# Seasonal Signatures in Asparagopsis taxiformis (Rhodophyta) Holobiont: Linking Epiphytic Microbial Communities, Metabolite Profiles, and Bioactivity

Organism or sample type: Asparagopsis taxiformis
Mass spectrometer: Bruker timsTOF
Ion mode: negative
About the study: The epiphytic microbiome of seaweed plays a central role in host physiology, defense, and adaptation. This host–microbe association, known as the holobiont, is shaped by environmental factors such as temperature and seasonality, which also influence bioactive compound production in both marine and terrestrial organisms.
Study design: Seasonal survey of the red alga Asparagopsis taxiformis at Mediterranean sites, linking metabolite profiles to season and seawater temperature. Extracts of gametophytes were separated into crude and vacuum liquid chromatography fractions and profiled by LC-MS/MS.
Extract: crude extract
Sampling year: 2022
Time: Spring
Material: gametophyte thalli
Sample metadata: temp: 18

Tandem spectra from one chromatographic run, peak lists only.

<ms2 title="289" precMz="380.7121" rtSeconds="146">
<productMz>126.9052 380.7133 120.1187 253.8086</productMz>
<rel>999 128 28 20</rel>
</ms2>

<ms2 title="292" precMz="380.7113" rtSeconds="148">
<productMz>126.9051 380.7146</productMz>
<rel>999 119</rel>
</ms2>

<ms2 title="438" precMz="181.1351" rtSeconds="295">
<productMz>153.0542</productMz>
<rel>999</rel>
</ms2>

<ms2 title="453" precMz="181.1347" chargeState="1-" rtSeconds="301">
<productMz>152.0921</productMz>
<rel>999</rel>
</ms2>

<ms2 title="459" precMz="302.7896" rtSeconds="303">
<productMz>230.8038</productMz>
<rel>999</rel>
</ms2>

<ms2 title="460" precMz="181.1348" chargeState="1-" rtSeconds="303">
<productMz>180.8459</productMz>
<rel>999</rel>
</ms2>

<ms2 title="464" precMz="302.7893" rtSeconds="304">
<productMz>230.8053 232.8007</productMz>
<rel>999 337</rel>
</ms2>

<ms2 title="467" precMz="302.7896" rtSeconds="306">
<productMz>230.8048</productMz>
<rel>999</rel>
</ms2>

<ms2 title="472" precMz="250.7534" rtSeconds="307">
<productMz>162.9616 206.9495</productMz>
<rel>999 506</rel>
</ms2>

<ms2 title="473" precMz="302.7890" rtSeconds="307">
<productMz>230.8048</productMz>
<rel>999</rel>
</ms2>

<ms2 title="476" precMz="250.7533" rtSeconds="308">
<productMz>188.9408</productMz>
<rel>999</rel>
</ms2>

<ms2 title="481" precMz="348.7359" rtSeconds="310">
<productMz>276.7525 348.7322 276.7775</productMz>
<rel>999 205 161</rel>
</ms2>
